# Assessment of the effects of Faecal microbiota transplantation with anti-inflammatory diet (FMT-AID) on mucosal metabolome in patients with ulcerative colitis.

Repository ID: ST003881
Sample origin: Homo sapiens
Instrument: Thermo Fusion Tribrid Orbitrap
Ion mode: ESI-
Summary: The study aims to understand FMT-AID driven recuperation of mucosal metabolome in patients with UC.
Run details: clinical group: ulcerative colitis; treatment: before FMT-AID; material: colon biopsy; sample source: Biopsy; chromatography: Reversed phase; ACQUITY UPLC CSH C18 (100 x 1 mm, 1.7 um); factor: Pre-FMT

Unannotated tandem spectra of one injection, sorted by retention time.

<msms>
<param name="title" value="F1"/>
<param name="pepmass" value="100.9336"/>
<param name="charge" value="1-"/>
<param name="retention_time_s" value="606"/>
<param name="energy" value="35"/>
<masses>58.0802 69.0676 100.9327</masses>
<heights>999 712 943</heights>
</msms>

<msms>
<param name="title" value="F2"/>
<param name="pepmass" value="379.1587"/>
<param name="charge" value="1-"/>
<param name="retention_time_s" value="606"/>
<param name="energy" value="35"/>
<masses>84.9381 96.9595 99.9251 100.9329 116.9277 183.0111 311.1671 317.1560 335.1670 343.1349 361.1464 379.1563</masses>
<heights>153 32 282 240 763 108 999 47 53 41 87 914</heights>
</msms>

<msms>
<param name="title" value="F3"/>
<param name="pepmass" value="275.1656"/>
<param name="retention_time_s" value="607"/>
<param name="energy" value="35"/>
<masses>57.9338 77.0012 79.9568 80.9645 92.9407 119.9880 146.9375 231.1743 237.9440 275.1655</masses>
<heights>16 16 374 72 15 33 20 524 16 999</heights>
</msms>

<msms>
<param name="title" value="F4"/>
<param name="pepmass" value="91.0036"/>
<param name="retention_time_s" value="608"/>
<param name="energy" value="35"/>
<masses>68.2232 86.9729</masses>
<heights>949 999</heights>
</msms>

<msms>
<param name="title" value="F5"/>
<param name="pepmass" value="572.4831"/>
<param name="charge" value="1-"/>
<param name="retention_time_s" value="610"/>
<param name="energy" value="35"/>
<masses>54.0564 61.9879 69.9068 78.9584 110.0607 152.9950 158.9945 197.7982 255.2310 256.2353 282.3183 485.2629 497.4681 515.7091 526.4802 572.4777</masses>
<heights>92 446 81 262 91 999 85 102 105 432 95 283 117 90 300 745</heights>
</msms>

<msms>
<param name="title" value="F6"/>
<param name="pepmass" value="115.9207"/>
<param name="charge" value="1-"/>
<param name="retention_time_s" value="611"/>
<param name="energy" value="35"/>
<masses>83.9301 99.9251 115.9199</masses>
<heights>23 999 929</heights>
</msms>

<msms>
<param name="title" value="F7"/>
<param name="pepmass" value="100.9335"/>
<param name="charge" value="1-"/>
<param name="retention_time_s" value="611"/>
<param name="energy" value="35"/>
<masses>61.0839 73.0400 85.9111 97.0721 100.9328</masses>
<heights>665 846 721 625 999</heights>
</msms>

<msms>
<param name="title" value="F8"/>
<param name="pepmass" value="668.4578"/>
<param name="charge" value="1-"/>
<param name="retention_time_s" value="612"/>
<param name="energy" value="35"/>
<masses>100.9330 130.9434</masses>
<heights>999 514</heights>
</msms>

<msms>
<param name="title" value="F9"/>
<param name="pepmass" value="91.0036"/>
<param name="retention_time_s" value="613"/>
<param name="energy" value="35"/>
<masses>51.3071 55.5084 59.2232 61.9967 72.0696 76.1497 84.2865</masses>
<heights>968 768 999 784 773 815 903</heights>
</msms>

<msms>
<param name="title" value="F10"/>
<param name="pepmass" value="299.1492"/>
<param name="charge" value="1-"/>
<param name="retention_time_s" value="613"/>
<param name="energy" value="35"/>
<masses>70.0262 180.8326 183.0108 184.0144 185.0070 185.0157 186.0148 186.9375 199.0221 200.0305 207.0647 255.0219 269.1549 274.1935 299.1447</masses>
<heights>11 13 51 74 473 86 65 12 25 12 12 36 12 11 999</heights>
</msms>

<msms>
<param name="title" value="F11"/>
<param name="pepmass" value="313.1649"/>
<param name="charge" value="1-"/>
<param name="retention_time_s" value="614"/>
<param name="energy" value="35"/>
<masses>74.9901 91.0214 120.0017 126.0107 159.9717 183.0113 184.0146 185.0069 185.0160 185.1172 186.0147 199.0227 200.0300 213.0120 241.0063 269.0013 295.2269 313.1640</masses>
<heights>23 108 14 20 131 54 83 491 84 14 48 31 13 54 40 317 23 999</heights>
</msms>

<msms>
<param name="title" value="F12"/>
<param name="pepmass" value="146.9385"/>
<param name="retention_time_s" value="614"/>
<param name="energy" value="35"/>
<masses>61.9877 100.9326 102.9312</masses>
<heights>855 288 999</heights>
</msms>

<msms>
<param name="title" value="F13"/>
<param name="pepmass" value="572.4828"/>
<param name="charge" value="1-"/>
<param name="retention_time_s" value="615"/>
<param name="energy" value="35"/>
<masses>60.0149 61.9878 78.9583 89.0186 111.1429 152.9948 241.0091 255.2309 256.2347 270.8777 315.8699 349.4158 397.6648 485.2632 495.3521 526.4803 572.4783</masses>
<heights>75 639 277 91 88 999 92 123 290 83 91 86 85 213 87 322 897</heights>
</msms>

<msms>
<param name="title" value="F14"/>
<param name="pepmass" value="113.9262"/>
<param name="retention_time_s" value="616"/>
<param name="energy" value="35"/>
<masses>70.9242 97.9307 113.9255</masses>
<heights>130 999 636</heights>
</msms>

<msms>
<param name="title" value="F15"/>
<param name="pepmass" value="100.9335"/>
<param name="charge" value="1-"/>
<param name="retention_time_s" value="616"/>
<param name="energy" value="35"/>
<masses>62.2422 65.0485 87.7786 92.3476 100.9327</masses>
<heights>640 712 602 674 999</heights>
</msms>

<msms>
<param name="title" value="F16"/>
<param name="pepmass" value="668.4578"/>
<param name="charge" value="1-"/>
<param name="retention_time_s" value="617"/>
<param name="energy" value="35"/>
<masses>100.9330 130.9433</masses>
<heights>999 489</heights>
</msms>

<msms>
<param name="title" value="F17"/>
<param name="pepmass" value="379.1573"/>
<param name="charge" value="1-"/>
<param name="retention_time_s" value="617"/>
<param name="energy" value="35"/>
<masses>96.9595 100.9329 116.9277 174.9549 183.0110 311.1670 379.1559</masses>
<heights>32 24 53 24 112 999 75</heights>
</msms>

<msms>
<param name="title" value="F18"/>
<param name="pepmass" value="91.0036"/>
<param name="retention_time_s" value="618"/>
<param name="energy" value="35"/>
<masses>52.2829 55.8838 58.3765 58.7182 59.2454 73.5948 73.6921 74.3729 75.7846</masses>
<heights>860 836 819 808 783 795 999 878 799</heights>
</msms>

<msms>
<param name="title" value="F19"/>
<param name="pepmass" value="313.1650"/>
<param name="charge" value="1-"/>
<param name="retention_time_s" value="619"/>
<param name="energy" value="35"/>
<masses>91.0215 100.9330 119.0491 159.9713 171.9991 183.0110 184.0146 185.0070 185.0159 186.0145 198.0304 199.0227 213.0114 241.0061 267.1953 267.2316 269.0013 295.2264</masses>
<heights>205 35 34 49 31 125 189 999 150 109 35 34 100 106 40 81 698 42</heights>
</msms>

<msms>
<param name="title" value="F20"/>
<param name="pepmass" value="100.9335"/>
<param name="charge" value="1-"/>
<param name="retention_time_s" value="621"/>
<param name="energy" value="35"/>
<masses>52.1232 70.2600 82.8857 85.2401 95.6177 100.9326</masses>
<heights>864 732 655 726 743 999</heights>
</msms>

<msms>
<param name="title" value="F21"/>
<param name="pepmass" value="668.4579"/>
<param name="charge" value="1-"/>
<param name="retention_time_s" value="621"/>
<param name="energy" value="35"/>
<masses>100.9330 130.9434</masses>
<heights>999 517</heights>
</msms>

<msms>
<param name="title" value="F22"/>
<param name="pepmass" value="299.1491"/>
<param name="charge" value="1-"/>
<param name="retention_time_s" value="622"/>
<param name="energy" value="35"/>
<masses>61.0499 81.9523 107.0882 172.1815 183.0109 184.0142 185.0069 185.0159 186.0144 199.0224 208.1172 209.0345 225.8273 233.2005 237.0293 253.9844 255.0219 299.1447</masses>
<heights>12 14 12 12 61 82 485 79 45 19 12 14 13 12 29 13 38 999</heights>
</msms>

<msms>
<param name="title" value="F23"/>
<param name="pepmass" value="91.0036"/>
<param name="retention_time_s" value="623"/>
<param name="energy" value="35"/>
<masses>52.4037 53.3407 55.1030 57.5231 66.4617 71.9347 74.9651 76.0716</masses>
<heights>721 834 999 979 855 749 955 766</heights>
</msms>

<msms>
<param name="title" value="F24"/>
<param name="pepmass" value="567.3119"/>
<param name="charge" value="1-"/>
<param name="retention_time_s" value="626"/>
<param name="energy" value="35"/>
<masses>100.9329 130.9434 281.2469 282.2510 507.3234 567.3136</masses>
<heights>999 584 21 32 25 33</heights>
</msms>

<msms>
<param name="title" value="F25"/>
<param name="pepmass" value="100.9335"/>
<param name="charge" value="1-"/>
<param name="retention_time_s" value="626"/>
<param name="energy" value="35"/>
<masses>64.8361 66.7135 81.2185 81.5673 81.8528 88.7886</masses>
<heights>928 904 931 853 910 999</heights>
</msms>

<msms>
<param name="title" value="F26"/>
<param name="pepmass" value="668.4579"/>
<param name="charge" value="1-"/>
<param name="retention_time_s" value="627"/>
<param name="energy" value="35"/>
<masses>100.9330 130.9434</masses>
<heights>999 507</heights>
</msms>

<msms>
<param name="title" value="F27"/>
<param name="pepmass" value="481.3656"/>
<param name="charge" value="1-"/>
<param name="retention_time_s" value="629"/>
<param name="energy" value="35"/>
<masses>78.9584 85.0288 96.9594 140.0108 152.9950 196.0369 197.0405 253.2161 255.2321 283.2627 284.2663 307.2628 397.2354 409.3091 419.3512 435.3564 437.3607 463.3409</masses>
<heights>78 26 112 42 119 61 25 288 22 273 999 46 26 180 38 148 42 45</heights>
</msms>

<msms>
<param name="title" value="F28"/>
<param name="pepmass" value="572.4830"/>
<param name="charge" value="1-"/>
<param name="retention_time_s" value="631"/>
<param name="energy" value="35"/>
<masses>57.9860 59.0283 61.9878 78.9584 96.9687 100.1219 121.9395 152.9948 241.0102 255.2319 256.2352 261.1304 297.2786 360.3029 412.9223 485.2637 522.3489 572.4782</masses>
<heights>60 58 999 202 93 59 62 710 118 132 151 57 69 62 62 216 66 866</heights>
</msms>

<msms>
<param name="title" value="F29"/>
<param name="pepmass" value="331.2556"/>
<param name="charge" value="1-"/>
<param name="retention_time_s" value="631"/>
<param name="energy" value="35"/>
<masses>65.9276 91.0374 104.9282 148.9178 168.9614 182.9651 287.2636 331.2535</masses>
<heights>57 47 261 145 51 54 124 999</heights>
</msms>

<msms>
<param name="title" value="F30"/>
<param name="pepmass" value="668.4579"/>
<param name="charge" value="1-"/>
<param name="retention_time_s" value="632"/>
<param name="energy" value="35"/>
<masses>100.9330 130.9434</masses>
<heights>999 542</heights>
</msms>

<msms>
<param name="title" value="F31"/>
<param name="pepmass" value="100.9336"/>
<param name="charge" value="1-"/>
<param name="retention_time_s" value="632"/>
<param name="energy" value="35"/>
<masses>52.8812 63.4172 83.2429 83.9298 85.0284 86.0084</masses>
<heights>858 999 876 943 761 855</heights>
</msms>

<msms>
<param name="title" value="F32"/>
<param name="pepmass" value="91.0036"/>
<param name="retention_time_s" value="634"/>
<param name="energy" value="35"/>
<masses>57.5212 65.9022 74.3920 79.3972</masses>
<heights>879 769 843 999</heights>
</msms>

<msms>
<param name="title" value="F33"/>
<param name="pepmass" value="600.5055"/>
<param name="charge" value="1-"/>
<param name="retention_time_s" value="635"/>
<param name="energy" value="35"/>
<masses>61.9878 78.9585 152.9949 164.9041 241.0111 254.2476 255.2317 267.2318 280.2633 283.2623 284.2667 296.2580 298.2735 310.2739 464.3120 554.5128 564.1799 582.1898</masses>
<heights>646 86 206 44 49 101 181 228 75 47 91 146 223 167 73 999 57 58</heights>
</msms>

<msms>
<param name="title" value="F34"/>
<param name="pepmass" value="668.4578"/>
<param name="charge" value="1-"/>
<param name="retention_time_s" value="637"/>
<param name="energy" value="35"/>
<masses>100.9330 130.9434</masses>
<heights>999 533</heights>
</msms>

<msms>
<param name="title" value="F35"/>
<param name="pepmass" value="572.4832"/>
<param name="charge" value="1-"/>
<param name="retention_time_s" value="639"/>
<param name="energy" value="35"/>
<masses>61.9878 75.1029 78.9583 152.9949 255.2319 256.2349 297.2785 303.6927 309.1790 424.7770 485.2642 512.3325 520.1401 522.3538 531.7786 536.5026 572.4792</masses>
<heights>698 40 158 367 109 109 177 36 36 43 94 96 37 107 39 57 999</heights>
</msms>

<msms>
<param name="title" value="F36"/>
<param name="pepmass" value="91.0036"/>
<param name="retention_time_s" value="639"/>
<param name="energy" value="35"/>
<masses>60.5669 70.3571 82.2173 88.5357</masses>
<heights>858 999 810 881</heights>
</msms>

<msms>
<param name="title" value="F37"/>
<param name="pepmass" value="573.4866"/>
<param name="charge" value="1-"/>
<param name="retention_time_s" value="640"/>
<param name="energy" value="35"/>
<masses>61.9877 72.8815 78.9584 87.8690 152.9947 176.1288 237.2915 249.9803 264.0884 280.7130 295.2257 297.2799 449.1140 451.7322 487.5405 523.3547 562.9774 573.4860</masses>
<heights>412 92 176 108 280 98 95 105 92 94 101 101 111 90 100 113 108 999</heights>
</msms>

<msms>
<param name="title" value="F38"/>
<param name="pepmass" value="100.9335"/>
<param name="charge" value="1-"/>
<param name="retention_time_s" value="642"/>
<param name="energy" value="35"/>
<masses>83.9303 86.9541 100.9327</masses>
<heights>439 267 999</heights>
</msms>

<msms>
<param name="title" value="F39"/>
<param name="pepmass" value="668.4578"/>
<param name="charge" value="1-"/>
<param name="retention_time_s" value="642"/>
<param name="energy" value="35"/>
<masses>100.9330 130.9434</masses>
<heights>999 540</heights>
</msms>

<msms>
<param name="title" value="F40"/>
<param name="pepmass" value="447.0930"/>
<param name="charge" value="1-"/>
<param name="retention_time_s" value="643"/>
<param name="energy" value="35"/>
<masses>61.9877 94.9800 94.9963 96.9919 105.0170 108.9955 133.0118 155.0138 173.0240 175.0198 279.2318 309.0397 311.0346 311.1672 329.0454 379.1551 401.0847 429.3013</masses>
<heights>65 64 73 125 77 60 57 163 59 87 224 61 75 999 351 60 144 56</heights>
</msms>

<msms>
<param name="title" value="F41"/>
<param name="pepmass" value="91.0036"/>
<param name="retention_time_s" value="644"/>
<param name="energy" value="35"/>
<masses>67.1402 72.7531 89.4141</masses>
<heights>964 999 971</heights>
</msms>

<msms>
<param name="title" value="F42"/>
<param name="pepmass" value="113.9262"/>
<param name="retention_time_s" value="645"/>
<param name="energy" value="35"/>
<masses>55.0986 55.5699 57.4674 72.4521 97.9307 112.1792 112.3647 113.9255</masses>
<heights>39 41 46 43 999 46 44 791</heights>
</msms>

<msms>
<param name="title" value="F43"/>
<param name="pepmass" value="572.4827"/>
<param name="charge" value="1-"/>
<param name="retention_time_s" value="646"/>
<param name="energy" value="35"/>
<masses>57.9725 61.9878 64.9224 75.1085 78.9584 100.9330 145.1496 151.8328 152.9948 169.1832 255.2318 256.2361 445.1708 485.2668 526.4815 536.5026 572.4792</masses>
<heights>18 344 21 20 51 24 19 19 160 19 37 44 24 42 40 34 999</heights>
</msms>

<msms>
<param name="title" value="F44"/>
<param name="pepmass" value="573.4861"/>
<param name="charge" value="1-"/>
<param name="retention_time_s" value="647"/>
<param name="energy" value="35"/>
<masses>61.9878 73.9717 78.9584 96.9593 115.9500 131.1213 131.9445 152.9948 231.2064 306.0431 440.2165 573.4851</masses>
<heights>108 41 76 64 52 54 43 115 46 54 53 999</heights>
</msms>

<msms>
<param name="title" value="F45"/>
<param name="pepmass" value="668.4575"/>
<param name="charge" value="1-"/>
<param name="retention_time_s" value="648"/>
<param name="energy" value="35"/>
<masses>100.9330 130.9434</masses>
<heights>999 552</heights>
</msms>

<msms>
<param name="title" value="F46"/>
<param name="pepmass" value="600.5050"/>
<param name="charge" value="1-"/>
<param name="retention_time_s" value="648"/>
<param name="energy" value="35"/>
<masses>61.9878 78.9585 140.0110 152.9950 196.0370 254.2477 255.2318 267.2318 280.2632 296.2584 298.2738 310.2738 335.2940 464.3123 532.3387 554.5128 564.1801 582.1922</masses>
<heights>999 91 49 143 71 44 82 119 39 62 113 99 90 237 52 536 40 50</heights>
</msms>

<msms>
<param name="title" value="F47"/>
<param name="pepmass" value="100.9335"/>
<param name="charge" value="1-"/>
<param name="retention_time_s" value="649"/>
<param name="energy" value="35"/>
<masses>51.5192 52.1254 52.1826 53.3606 62.8458 84.8088 91.3816 100.9328</masses>
<heights>361 320 360 393 411 358 318 999</heights>
</msms>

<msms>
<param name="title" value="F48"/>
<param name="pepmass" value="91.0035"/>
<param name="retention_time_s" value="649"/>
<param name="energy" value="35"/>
<masses>59.1417 59.4345 66.7114 76.4030 84.3456 88.4608</masses>
<heights>822 956 793 931 806 999</heights>
</msms>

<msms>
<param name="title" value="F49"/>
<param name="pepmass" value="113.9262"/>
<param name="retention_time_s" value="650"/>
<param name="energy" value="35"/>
<masses>58.9461 97.1356 97.9307 113.9256</masses>
<heights>67 72 983 999</heights>
</msms>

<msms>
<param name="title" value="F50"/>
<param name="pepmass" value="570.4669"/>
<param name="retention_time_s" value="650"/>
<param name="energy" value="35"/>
<masses>55.9459 78.9583 152.9949 225.2212 261.0383 281.2670 303.2314 304.2351 305.2483 318.0680 367.9710 392.2330 414.1806 483.2484 502.2861 524.3305 524.4988 570.4615</masses>
<heights>77 131 766 129 91 143 107 104 748 79 80 120 81 134 613 137 807 999</heights>
</msms>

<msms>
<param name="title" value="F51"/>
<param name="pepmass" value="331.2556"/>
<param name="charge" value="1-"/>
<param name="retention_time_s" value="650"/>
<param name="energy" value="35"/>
<masses>77.9256 80.0192 104.9283 116.9279 125.1651 148.8086 148.9176 154.0435 184.8714 194.9229 205.7936 233.2166 233.7356 287.2637 331.2533</masses>
<heights>110 126 562 148 118 172 365 112 126 117 115 120 116 346 999</heights>
</msms>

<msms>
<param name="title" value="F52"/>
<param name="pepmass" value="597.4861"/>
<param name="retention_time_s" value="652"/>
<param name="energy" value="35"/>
<masses>61.9878 100.9329 152.9949 281.2475 297.1521</masses>
<heights>999 24 31 68 26</heights>
</msms>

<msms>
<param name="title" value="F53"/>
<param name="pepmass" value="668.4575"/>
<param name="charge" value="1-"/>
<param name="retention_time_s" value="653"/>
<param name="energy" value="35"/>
<masses>100.9331 130.9435</masses>
<heights>999 534</heights>
</msms>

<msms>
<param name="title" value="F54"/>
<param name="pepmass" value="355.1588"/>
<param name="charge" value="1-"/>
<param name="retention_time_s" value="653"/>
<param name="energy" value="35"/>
<masses>84.9381 99.9252 100.9330 116.9278 225.2215 293.1568 297.1517 311.1666 337.1457 355.1566</masses>
<heights>195 117 220 916 18 30 35 97 19 999</heights>
</msms>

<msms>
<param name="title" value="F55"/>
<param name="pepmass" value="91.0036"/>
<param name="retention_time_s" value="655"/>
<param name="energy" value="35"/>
<masses>54.4953 54.4968 58.6156 61.2387 61.9681 66.0314 68.0948 69.6341</masses>
<heights>875 955 999 924 883 905 850 893</heights>
</msms>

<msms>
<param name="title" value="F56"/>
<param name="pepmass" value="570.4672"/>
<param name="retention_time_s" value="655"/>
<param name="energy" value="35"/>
<masses>78.9584 100.9326 152.9949 214.0471 225.2216 255.2318 266.2487 280.2629 281.2666 305.2471 392.2346 498.8388 502.2913 523.4893 524.3293 524.4962 534.4852 570.4630</masses>
<heights>72 56 241 56 71 64 40 150 125 999 80 40 429 50 81 695 66 967</heights>
</msms>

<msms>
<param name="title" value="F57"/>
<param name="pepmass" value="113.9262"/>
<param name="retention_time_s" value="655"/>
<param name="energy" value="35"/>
<masses>69.9792 84.9566 97.9306 113.9255</masses>
<heights>36 34 999 727</heights>
</msms>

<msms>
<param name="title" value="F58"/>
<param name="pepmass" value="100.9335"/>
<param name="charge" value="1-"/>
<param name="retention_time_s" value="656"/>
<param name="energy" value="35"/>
<masses>83.9301 100.9328</masses>
<heights>429 999</heights>
</msms>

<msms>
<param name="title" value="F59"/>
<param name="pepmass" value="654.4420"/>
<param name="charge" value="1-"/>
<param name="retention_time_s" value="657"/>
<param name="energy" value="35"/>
<masses>100.9330 116.9278 130.9434</masses>
<heights>999 180 534</heights>
</msms>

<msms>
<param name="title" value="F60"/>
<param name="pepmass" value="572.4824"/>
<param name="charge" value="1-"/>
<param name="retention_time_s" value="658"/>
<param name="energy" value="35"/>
<masses>61.9878 78.9584 100.9329 152.9947 227.2001 237.2209 255.2321 256.2352 270.2431 280.2632 282.2426 305.2466 306.2510 307.2536 485.2666 526.4796 536.5038 572.4791</masses>
<heights>139 21 31 67 17 22 28 23 16 29 25 23 24 21 19 138 52 999</heights>
</msms>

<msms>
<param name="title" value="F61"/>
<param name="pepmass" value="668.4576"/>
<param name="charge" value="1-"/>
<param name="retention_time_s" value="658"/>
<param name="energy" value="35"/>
<masses>100.9331 130.9435</masses>
<heights>999 550</heights>
</msms>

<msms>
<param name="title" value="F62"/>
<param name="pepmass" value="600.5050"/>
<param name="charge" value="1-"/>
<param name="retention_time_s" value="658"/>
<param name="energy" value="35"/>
<masses>61.9878 255.2324 267.2321 298.2742 310.2742 341.2881 342.2892 464.3123 554.5098</masses>
<heights>999 40 34 39 32 27 23 34 270</heights>
</msms>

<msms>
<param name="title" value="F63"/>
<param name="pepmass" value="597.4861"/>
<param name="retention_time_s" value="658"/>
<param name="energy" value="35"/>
<masses>61.9878 152.9949 281.2471</masses>
<heights>999 34 45</heights>
</msms>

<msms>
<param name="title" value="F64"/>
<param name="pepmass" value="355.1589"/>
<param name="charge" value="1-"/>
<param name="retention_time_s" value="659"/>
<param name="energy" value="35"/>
<masses>84.9381 98.9549 99.9252 100.9330 116.9278 183.0109 184.0187 225.2213 293.1571 297.1513 311.1665 337.1459 355.1565</masses>
<heights>190 20 131 269 923 45 20 24 38 122 115 20 999</heights>
</msms>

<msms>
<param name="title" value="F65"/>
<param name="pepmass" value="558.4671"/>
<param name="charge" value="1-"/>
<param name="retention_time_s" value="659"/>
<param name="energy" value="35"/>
<masses>61.9879 78.9584 100.9329 130.9432 140.0110 152.9948 196.0369 293.2835 361.3098 429.2759 490.3279 558.4608</masses>
<heights>68 223 124 65 152 26 253 113 187 50 999 334</heights>
</msms>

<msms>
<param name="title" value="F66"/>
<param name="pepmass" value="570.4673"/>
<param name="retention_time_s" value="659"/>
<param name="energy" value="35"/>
<masses>78.9584 152.9949 214.0475 223.2060 237.2209 266.2470 280.2632 281.2666 305.2472 392.2344 492.4713 494.4832 502.2911 523.4892 524.3325 524.4948 534.4854 570.4631</masses>
<heights>29 94 24 27 38 25 81 52 999 69 31 23 374 30 26 554 23 479</heights>
</msms>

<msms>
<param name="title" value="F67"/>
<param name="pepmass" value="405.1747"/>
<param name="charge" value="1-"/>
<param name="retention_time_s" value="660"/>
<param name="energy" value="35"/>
<masses>83.9303 84.9381 99.9251 100.9330 116.9278 127.9563 128.9641 142.9435 171.9460 194.9744 211.0056 212.9851 233.9979 252.0076 361.1830 369.1510 387.1614 405.1719</masses>
<heights>74 99 704 559 703 79 39 26 21 17 23 25 24 20 30 68 278 999</heights>
</msms>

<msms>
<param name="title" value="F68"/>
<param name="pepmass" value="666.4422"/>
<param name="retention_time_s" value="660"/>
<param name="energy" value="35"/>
<masses>98.9385 100.9330 128.9490 130.9434</masses>
<heights>110 999 54 531</heights>
</msms>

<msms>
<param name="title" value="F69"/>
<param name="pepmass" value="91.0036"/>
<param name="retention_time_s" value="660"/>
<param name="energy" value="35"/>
<masses>50.0008 51.9686 59.9301</masses>
<heights>999 702 766</heights>
</msms>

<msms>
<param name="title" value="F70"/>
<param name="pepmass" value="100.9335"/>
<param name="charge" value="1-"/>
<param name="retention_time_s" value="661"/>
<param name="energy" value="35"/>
<masses>58.0259 78.9398 83.9302 85.0247 91.9875 100.9328</masses>
<heights>202 184 362 166 217 999</heights>
</msms>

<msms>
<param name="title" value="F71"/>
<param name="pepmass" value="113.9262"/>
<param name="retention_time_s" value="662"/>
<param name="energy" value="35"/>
<masses>54.0011 97.9307 113.9255</masses>
<heights>25 999 955</heights>
</msms>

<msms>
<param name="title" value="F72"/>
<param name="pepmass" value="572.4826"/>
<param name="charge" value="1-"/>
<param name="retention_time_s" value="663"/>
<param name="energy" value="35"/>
<masses>61.9877 64.9875 78.9585 116.0299 119.9742 132.0188 152.8453 152.9949 227.1996 255.2313 256.2352 267.2305 269.2118 270.2431 274.7570 526.4791 536.5011 572.4794</masses>
<heights>57 26 36 24 25 26 25 127 37 65 53 44 26 55 25 266 34 999</heights>
</msms>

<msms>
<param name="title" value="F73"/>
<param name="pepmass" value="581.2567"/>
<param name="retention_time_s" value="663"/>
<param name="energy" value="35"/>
<masses>100.9330 130.9434 280.2633 534.4869 535.4902</masses>
<heights>999 555 49 89 61</heights>
</msms>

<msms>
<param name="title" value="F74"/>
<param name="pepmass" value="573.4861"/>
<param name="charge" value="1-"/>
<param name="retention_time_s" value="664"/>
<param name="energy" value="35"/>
<masses>52.9064 61.9878 78.9584 83.8798 89.0236 90.9340 96.9594 100.9330 116.9276 152.9947 295.2262 397.6988 527.4833 535.3920 573.4805</masses>
<heights>94 897 140 103 142 108 156 245 104 196 153 105 448 102 999</heights>
</msms>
